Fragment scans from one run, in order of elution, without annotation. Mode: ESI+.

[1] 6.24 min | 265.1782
265.1760 100; 257.1153 20; 245.2239 15; 263.1206 14; 263.2376 14; 135.1082 13; 150.0349 12; 75.0190 12; 223.0884 11; 197.0906 11; 183.0438 11; 152.1168 10; 179.0907 10; 231.1720 10; 133.0984 10; 149.0978 10; 225.0607 10; 226.1609 10; 152.0996 9; 155.0446 9; 263.1710 9; 141.0815 9; 242.1358 9; 245.1151 9; 259.1395 9; 215.1778 9; 62.0698 9; 127.0268 9

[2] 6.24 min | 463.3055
463.3041 100; 461.2448 19; 257.1028 16; 341.2086 12; 278.2153 11; 461.1509 11; 279.2097 11; 353.2018 9; 443.2762 8; 354.2092 8; 161.0497 7; 189.1018 7; 404.9504 7; 341.8214 7; 147.0874 7; 233.1372 7; 303.1824 6; 322.0462 6; 361.2545 6; 111.0438 6; 307.0798 6; 253.9115 6; 258.0225 6; 322.2462 6; 376.1974 6; 461.2931 6; 386.2350 6; 401.2301 6

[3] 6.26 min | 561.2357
561.2319 100; 205.1243 14; 239.0954 14; 335.7069 13; 359.1830 12; 377.2052 11; 332.1643 11; 285.0757 10; 323.6551 10; 381.2206 10; 225.0443 10; 257.1181 10; 159.0753 10; 237.0676 9; 297.2470 9; 355.1929 9; 360.1994 9; 147.0737 9; 169.0912 9; 211.0534 8; 227.0984 8; 252.1066 8; 275.1195 8; 558.3486 8; 338.2388 8; 339.0886 8; 349.2946 8; 249.1108 8

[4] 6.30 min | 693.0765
693.0705 100; 691.0753 82; 611.1442 22; 423.2121 12; 281.1935 9; 359.2190 8; 383.2190 7; 483.2257 7; 381.2002 6; 551.1279 5; 612.1465 5; 337.2354 5; 341.2069 5; 613.1532 5; 409.1079 5; 177.0516 5; 223.1468 5; 225.1658 5; 427.1111 5; 363.1913 4; 360.2223 4; 424.2085 4; 487.1327 4; 381.1658 4; 211.1458 4; 241.1648 4; 161.0950 4; 453.1840 4

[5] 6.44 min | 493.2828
493.2810 100; 304.1880 16; 491.2686 15; 475.2674 14; 341.2026 13; 327.2016 12; 353.1964 12; 451.3277 12; 490.2655 11; 157.0527 11; 449.1696 11; 175.0734 10; 371.1926 10; 215.1084 10; 229.0804 10; 109.1051 9; 123.1119 9; 279.2463 9; 117.0728 9; 212.1488 9; 243.0418 9; 249.0988 9; 91.0119 9; 221.1944 9; 111.0826 9; 278.1749 9; 234.1358 9; 312.1906 9

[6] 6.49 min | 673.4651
359.2180 100; 337.2351 52; 229.0812 46; 361.2318 35; 360.2222 33; 193.0843 30; 207.0990 29; 364.2832 22; 375.2486 21; 217.0821 19; 191.0687 16; 670.3580 16; 341.2131 14; 249.1140 13; 363.1572 13; 357.1837 12; 365.2871 11; 192.0872 11; 669.3721 11; 375.1805 10; 338.2473 10; 233.0737 10; 349.2211 9; 234.1514 9; 331.2263 9; 209.1279 9; 345.2193 9; 263.2346 9

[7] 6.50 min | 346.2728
346.2713 100; 179.0627 13; 249.1813 11; 317.2032 10; 141.0693 10; 327.2267 10; 147.1212 10; 344.2310 10; 229.0746 9; 217.1216 9; 219.0956 9; 220.0998 9; 204.1379 8; 103.0557 7; 308.2527 7; 181.1047 7; 143.0830 7; 179.1173 7; 256.1364 7; 243.1434 7; 314.9668 7; 244.1811 7; 137.0991 6; 210.1911 6; 211.0624 6; 197.0822 6; 157.1483 6; 203.1155 6

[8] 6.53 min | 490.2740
490.2668 100; 427.2542 30; 461.2531 30; 428.2406 26; 304.1828 24; 487.3599 23; 341.2057 21; 443.1651 17; 305.1920 14; 272.1499 14; 342.1082 14; 349.2352 13; 305.1202 13; 488.2297 13; 179.0773 12; 321.2071 12; 137.1237 12; 179.1439 12; 363.2165 12; 404.2334 12; 168.0705 11; 228.0924 11; 430.2788 11; 488.3607 11; 150.1372 11; 333.1373 11; 449.2581 11; 376.1855 11

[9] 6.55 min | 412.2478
412.2445 100; 337.2378 29; 271.1504 14; 397.2911 9; 393.1890 6; 229.0828 6; 331.2236 5; 334.1712 5; 191.1454 5; 366.2199 5; 196.1335 5; 255.1056 5; 361.1602 5; 169.0967 5; 190.0847 5; 319.2195 4; 343.0186 4; 370.9313 4; 299.2206 4; 180.1766 4; 190.9419 4; 258.8930 4; 371.1982 4; 100.0672 4; 285.1401 4; 397.9758 4; 162.0668 4; 237.1495 4

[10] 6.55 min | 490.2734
490.2672 100; 488.2551 16; 341.2034 14; 229.0708 11; 450.0619 10; 475.2732 9; 430.2465 9; 269.1869 8; 443.1641 7; 301.1655 7; 359.2262 7; 429.1779 7; 450.2347 7; 461.2490 7; 487.2850 7; 334.0976 7; 144.0785 7; 248.0908 7; 358.2461 7; 424.7116 7; 149.0590 7; 282.8827 7; 375.8619 7; 460.2284 7; 431.4322 7; 473.3697 7; 175.0993 6; 241.0718 6

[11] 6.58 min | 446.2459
446.2404 100; 443.2241 14; 203.0587 10; 405.2345 9; 221.1871 9; 258.0798 9; 320.1664 9; 210.2256 9; 267.1559 9; 302.2299 9; 401.3175 8; 207.0960 8; 337.2239 7; 366.8977 7; 444.3365 7; 307.1563 7; 321.2071 7; 331.2257 7; 350.1993 7; 378.2576 7; 442.2305 7; 406.7625 7; 319.1949 7; 199.1524 7; 268.1654 7; 291.1794 7; 166.0844 7; 232.9547 7

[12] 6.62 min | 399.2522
399.2481 100; 271.1543 18; 221.1851 11; 197.0985 7; 193.1202 7; 299.0510 7; 390.2263 6; 179.0744 6; 320.2232 6; 124.1181 6; 379.2858 6; 249.1225 6; 303.1332 6; 372.2039 6; 183.1026 5; 222.1916 5; 353.2110 5; 128.0785 5; 286.1417 5; 123.0804 5; 157.0208 5; 175.1436 5; 283.1664 5; 249.0785 5; 395.1288 5; 111.0841 5; 260.1331 5; 320.7110 5

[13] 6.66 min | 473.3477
473.3431 100; 341.2072 34; 347.2167 16; 221.1936 9; 430.0669 9; 453.3085 8; 432.0695 7; 342.2157 7; 445.2829 6; 268.1295 6; 359.2936 6; 262.1386 5; 315.1921 5; 470.7097 5; 178.0959 5; 373.2267 5; 337.1601 5; 348.2238 5; 322.3104 5; 336.7035 5; 189.0856 5; 195.0393 5; 287.1970 5; 181.0832 5; 399.0083 5; 290.2441 5; 392.0417 5; 454.2979 4

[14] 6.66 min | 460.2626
219.0928 100; 244.9669 49; 337.1587 45; 91.0571 36; 426.2630 36; 440.2628 35; 293.0960 34; 267.2210 33; 127.0349 32; 199.1524 31; 378.8385 31; 148.9714 30; 209.1132 30; 111.0394 29; 147.0898 29; 458.2722 29; 156.0598 28; 160.1214 28; 231.1387 28; 335.2187 28; 145.1050 27; 183.0383 27; 186.0938 27; 299.1273 27; 439.2430 27; 121.0640 27; 123.0806 27; 279.8742 27

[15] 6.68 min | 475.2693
475.2675 100; 341.2103 63; 473.3470 58; 342.2090 23; 432.0746 8; 379.1683 8; 157.0485 6; 461.2464 6; 473.2328 5; 258.8614 5; 387.9040 4; 454.3090 4; 211.1420 4; 353.2051 4; 250.1729 4; 315.3775 4; 318.1725 4; 343.2108 4; 439.2741 4; 459.2405 4; 133.1078 4; 191.1815 4; 366.1938 4; 391.3022 4; 171.1166 4; 317.2643 4; 378.1929 4; 253.1072 4

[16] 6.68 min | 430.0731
394.0924 100; 396.0875 65; 262.1431 44; 390.2635 24; 397.1011 23; 390.4569 22; 116.8832 20; 233.1073 19; 156.1030 19; 179.1577 19; 221.1992 18; 160.0966 17; 195.2289 16; 209.0821 16; 241.1123 16; 222.0763 16; 323.2482 16; 371.9791 16; 421.2778 16; 185.0910 16; 331.2194 16; 359.2117 16; 125.0963 15; 187.1411 15; 341.6750 15; 263.1495 15; 427.2164 15; 117.1157 15

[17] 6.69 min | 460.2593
337.1540 100; 146.0681 79; 242.9810 53; 457.2589 51; 143.0247 49; 338.1557 42; 134.0973 37; 417.1863 36; 242.1519 35; 338.6758 35; 157.1113 34; 189.1231 33; 348.0211 33; 419.4211 33; 445.3723 31; 92.0878 31; 308.6765 31; 130.0281 30; 109.1049 29; 144.0381 29; 267.2218 29; 188.0496 29; 199.0996 29; 201.1607 29; 220.1201 29; 388.2412 29; 121.0865 28; 243.1161 28

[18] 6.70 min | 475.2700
475.2679 100; 341.2098 47; 473.3459 31; 157.0480 12; 342.2158 8; 473.2529 7; 461.2447 7; 221.1879 5; 441.2274 5; 437.2319 4; 379.1763 4; 396.1007 4; 472.3256 4; 385.2261 4; 353.1179 4; 319.2259 4; 340.1941 4; 343.2137 3; 361.0778 3; 231.7995 3; 261.1434 3; 321.1904 3; 389.8470 3; 424.3229 3; 436.3584 3; 460.3106 3; 102.0563 3; 213.1308 3

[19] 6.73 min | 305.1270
305.1242 100; 257.1890 11; 303.2363 11; 264.1378 9; 175.1442 8; 94.0693 8; 249.1894 8; 133.0664 7; 184.1173 7; 154.0452 7; 237.1019 7; 247.1482 7; 145.0981 7; 174.1368 7; 211.0232 7; 127.0763 6; 140.1400 6; 168.1793 6; 169.0218 6; 229.0898 6; 284.1396 6; 193.1209 6; 261.7576 6; 172.1072 6; 221.1516 6; 244.1099 6; 256.1782 6; 290.1869 6

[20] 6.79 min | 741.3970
382.1891 100; 739.4587 37; 384.1854 36; 383.1959 26; 627.3779 14; 626.3849 14; 465.2871 9; 385.1911 9; 354.2081 8; 274.1143 8; 325.1940 8; 293.3625 8; 444.2597 7; 347.2564 7; 423.2940 7; 386.2709 7; 436.0545 7; 222.1889 7; 468.2957 7; 157.0863 7; 307.1675 7; 461.2497 7; 507.2791 7; 275.1666 7; 341.2665 7; 384.2550 7; 388.2528 6; 164.9275 6

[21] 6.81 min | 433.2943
433.2917 100; 221.1906 24; 396.0810 21; 323.2398 17; 324.2142 12; 265.1422 12; 168.1097 12; 231.0636 11; 430.3350 11; 276.1646 11; 299.0901 11; 200.0950 10; 93.0702 10; 263.1411 10; 298.2715 10; 226.9523 10; 380.1772 10; 129.0685 9; 187.0621 9; 158.9980 9; 197.7650 9; 143.0794 9; 267.0688 9; 259.0439 9; 333.1586 9; 248.0316 9; 271.0616 9; 400.2070 9

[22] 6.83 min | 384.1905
382.1894 100; 384.1854 42; 382.2686 34; 303.2385 11; 281.1418 10; 323.2014 8; 299.1470 7; 367.2206 7; 299.1124 7; 345.1160 7; 129.0359 7; 363.1264 6; 255.1536 6; 122.0672 5; 265.1434 5; 203.1557 5; 269.1207 5; 271.3369 5; 296.1612 5; 95.0817 5; 243.9702 5; 289.1375 5; 322.6972 5; 201.0985 5; 305.2178 5; 305.2451 5; 325.2012 5; 233.0951 5

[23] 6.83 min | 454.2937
454.2935 100; 221.1888 55; 222.1924 13; 179.1468 8; 319.2262 6; 426.3029 5; 320.2278 5; 423.2491 4; 435.2790 4; 169.0193 4; 435.2029 4; 268.1270 4; 356.2263 4; 452.5288 4; 157.0888 4; 309.1277 4; 375.1716 4; 123.0754 4; 220.1820 4; 353.2237 4; 272.1703 4; 283.1676 4; 95.0934 4; 411.2950 4; 162.0999 4; 253.7883 4; 312.0988 4; 115.1147 4

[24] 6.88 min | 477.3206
477.3172 100; 475.2672 26; 341.2108 13; 441.2185 8; 158.0729 8; 218.1044 8; 339.1697 7; 447.0826 7; 262.1858 7; 204.1153 7; 337.7157 7; 366.1397 7; 172.0862 7; 176.1041 7; 316.2187 7; 347.2003 7; 395.2208 7; 235.0741 7; 373.2385 7; 473.6769 7; 475.3305 7; 390.2263 6; 337.1573 6; 431.2376 6; 395.1021 6; 137.0959 6; 254.0733 6; 281.1527 6

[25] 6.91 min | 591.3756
315.1630 100; 316.1674 22; 333.1738 13; 317.1623 4; 589.3657 4; 319.1527 3; 591.3792 3; 300.1958 2; 299.1878 2; 588.3647 2

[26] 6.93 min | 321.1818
321.1803 100; 221.1142 31; 319.2258 24; 249.1417 18; 319.1495 12; 243.1407 11; 311.1741 10; 207.1682 10; 262.1344 9; 315.1611 9; 318.2472 9; 150.1456 8; 278.2209 8; 135.1168 8; 191.1428 8; 303.1725 8; 224.1334 8; 166.0643 7; 171.0256 7; 227.0301 7; 316.1447 7; 290.0039 7; 153.0932 7; 176.1546 7; 308.6972 7; 231.8295 7; 119.0861 7; 224.1721 7

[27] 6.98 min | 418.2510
418.2500 100; 386.2646 3; 207.0066 2; 202.1246 2; 284.0729 2; 224.7480 2; 321.2429 2; 170.1703 2; 223.2020 2; 242.1118 2; 261.1112 2; 415.2334 2; 301.2318 2; 343.1963 2; 405.2320 2; 335.1615 2; 358.9630 2; 243.9580 2; 131.0515 2; 307.0981 2; 341.2118 2; 193.1572 2; 272.1378 2; 291.9974 2; 332.6956 2; 123.0797 2; 163.1178 2; 344.6691 2

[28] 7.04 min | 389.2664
389.2655 100; 179.0682 27; 387.2500 23; 315.1610 16; 321.1816 11; 253.0590 10; 91.0581 10; 301.0754 9; 373.2962 9; 322.1933 9; 183.0760 9; 216.1716 8; 386.1136 8; 332.1864 8; 263.1760 8; 310.2829 8; 249.1262 8; 383.1377 8; 178.0906 8; 312.0348 8; 387.2034 8; 247.1353 8; 251.2670 8; 260.1753 8; 302.2093 7; 245.0963 7; 261.1990 7; 331.1751 7

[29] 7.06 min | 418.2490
418.2467 100; 416.2433 14; 359.2187 13; 180.1046 9; 401.3024 9; 253.0658 9; 306.2263 8; 333.1418 8; 386.2708 8; 246.1105 8; 403.2265 8; 255.0740 8; 239.1474 8; 363.3501 8; 328.2339 8; 416.2797 8; 299.1913 7; 322.2253 7; 330.9403 7; 140.1471 7; 173.1009 7; 373.1582 7; 416.2957 7; 309.1870 7; 342.1789 7; 149.1320 7; 166.8449 7; 321.2292 7

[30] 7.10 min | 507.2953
507.2938 100; 475.2662 12; 341.2057 4; 476.2693 3; 195.0979 2; 355.1345 2; 504.2779 2; 221.1907 1; 374.2281 1; 407.2009 1; 505.2844 1; 315.2304 1; 342.2133 1; 417.2025 1; 173.0225 1; 235.2027 1; 379.7505 1; 273.1444 1; 374.7751 1; 284.2036 1; 408.2112 1; 222.1963 1; 157.0483 1; 254.0683 1; 356.1317 1; 310.1663 1; 317.0516 1; 358.7667 1

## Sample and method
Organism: Cyanobacteria
Mass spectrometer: maXis
Preparation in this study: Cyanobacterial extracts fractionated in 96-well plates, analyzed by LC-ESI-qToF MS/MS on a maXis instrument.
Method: LC-ESI-qToF MS/MS, maXis
Dataset: Cyanobacteria
